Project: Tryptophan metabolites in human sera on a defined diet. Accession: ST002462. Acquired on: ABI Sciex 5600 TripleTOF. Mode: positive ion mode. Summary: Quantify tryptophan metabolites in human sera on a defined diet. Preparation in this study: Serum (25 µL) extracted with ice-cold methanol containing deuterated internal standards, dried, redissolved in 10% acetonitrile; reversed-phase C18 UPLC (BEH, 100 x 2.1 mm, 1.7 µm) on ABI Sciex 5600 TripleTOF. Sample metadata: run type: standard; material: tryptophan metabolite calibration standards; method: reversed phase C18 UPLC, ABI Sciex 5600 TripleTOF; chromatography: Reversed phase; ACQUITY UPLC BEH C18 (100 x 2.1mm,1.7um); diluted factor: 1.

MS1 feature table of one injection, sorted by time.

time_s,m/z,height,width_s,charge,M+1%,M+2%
886,255.262,1.6e2,44,-,-,-
886,393.262,1.5e2,48,-,-,-
886,145.969,1.5e2,48,-,-,-
886,270.313,1.4e2,28,-,-,-
886,85.947,1.4e2,46,-,-,-
886,84.051,1.4e2,25,-,-,-
886,343.174,1.3e2,18,-,-,-
886,309.242,1.2e2,21,-,-,-
886,88.119,1.2e2,39,-,-,-
886,85.001,1.1e2,37,-,-,-
886,53.847,1.1e2,30,-,-,-
886,185.006,1.1e2,78,-,-,-
886,79.027,1.0e2,23,-,-,-
886,102.137,1.0e2,41,-,-,-
886,153.071,9.8e1,67,-,-,-
886,116.154,9.7e1,48,-,-,-
886,141.997,9.1e1,76,-,-,-
886,135.058,8.6e1,48,-,-,-
886,81.076,8.3e1,46,-,-,-
886,59.053,8.0e1,12,-,-,-
886,102.963,7.7e1,37,-,-,-
886,87.943,7.1e1,16,-,-,-
886,132.078,6.9e1,21,-,-,-
886,64.010,6.2e1,14,-,-,-
886,95.057,6.1e1,69,-,-,-
886,56.968,5.7e1,34,-,-,-
886,130.172,5.2e1,23,-,-,-
890,96.969,2.2e2,23,-,-,-
890,107.059,1.9e2,16,-,-,-
890,277.248,1.8e2,46,-,-,-
890,103.965,1.7e2,44,-,-,-
890,109.111,1.5e2,71,-,-,-
890,193.143,1.5e2,44,-,-,-
890,94.073,1.4e2,28,-,-,-
890,157.101,1.4e2,25,-,-,-
890,91.513,1.3e2,28,-,-,-
890,181.105,1.2e2,25,-,-,-
890,99.958,1.1e2,76,-,-,-
890,95.093,1.1e2,28,-,-,-
890,138.142,1.0e2,80,-,-,-
